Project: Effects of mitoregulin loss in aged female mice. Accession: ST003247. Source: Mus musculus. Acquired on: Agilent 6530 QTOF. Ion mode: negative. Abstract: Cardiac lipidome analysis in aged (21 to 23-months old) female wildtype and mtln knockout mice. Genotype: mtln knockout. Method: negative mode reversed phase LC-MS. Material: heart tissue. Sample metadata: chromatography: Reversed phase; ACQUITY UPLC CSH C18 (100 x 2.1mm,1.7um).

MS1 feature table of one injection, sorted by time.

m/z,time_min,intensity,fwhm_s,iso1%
772.5,14.73,3.8e2,31,-
828.6,14.73,3.4e2,17,-
837.7,14.73,3.1e2,8,-
825.7,14.73,3.0e2,14,-
789.5,14.74,3.9e2,33,-
877.7,14.74,3.8e2,14,80
863.7,14.74,3.1e2,11,-
803.6,14.74,2.7e2,9,-
776.5,14.75,2.5e2,5,-
865.7,14.77,5.2e2,15,55
831.6,14.77,3.2e2,9,-
841.7,14.78,4.5e2,15,-
815.7,14.78,2.7e2,9,-
855.7,14.83,4.9e2,16,-
905.8,14.85,4.3e2,16,74
805.7,14.85,3.6e2,9,-
903.7,14.85,2.8e2,4,-
831.7,14.86,3.9e2,9,-
853.7,14.86,3.9e2,6,-
829.7,14.86,3.2e2,11,-
819.7,14.87,4.7e2,9,-
919.8,14.87,4.4e2,14,73
817.7,14.87,3.5e2,10,-
891.7,14.89,3.9e2,14,68
1122.0,14.89,3.6e2,3,-
917.8,14.89,3.4e2,11,-
869.8,14.90,5.0e2,16,59
893.8,14.90,4.9e2,16,67
833.8,14.90,4.7e2,11,56
831.7,14.90,4.7e2,5,-
843.7,14.90,4.1e2,14,58
835.8,14.90,2.8e2,6,-
945.8,14.91,3.1e2,9,-
931.8,14.91,3.0e2,11,-
845.8,14.92,4.3e2,11,71
933.8,14.92,3.7e2,11,-
857.8,14.92,3.5e2,11,-
197.8,14.92,3.1e2,10,-
195.8,14.93,2.8e2,8,-
847.8,14.94,4.2e2,10,-
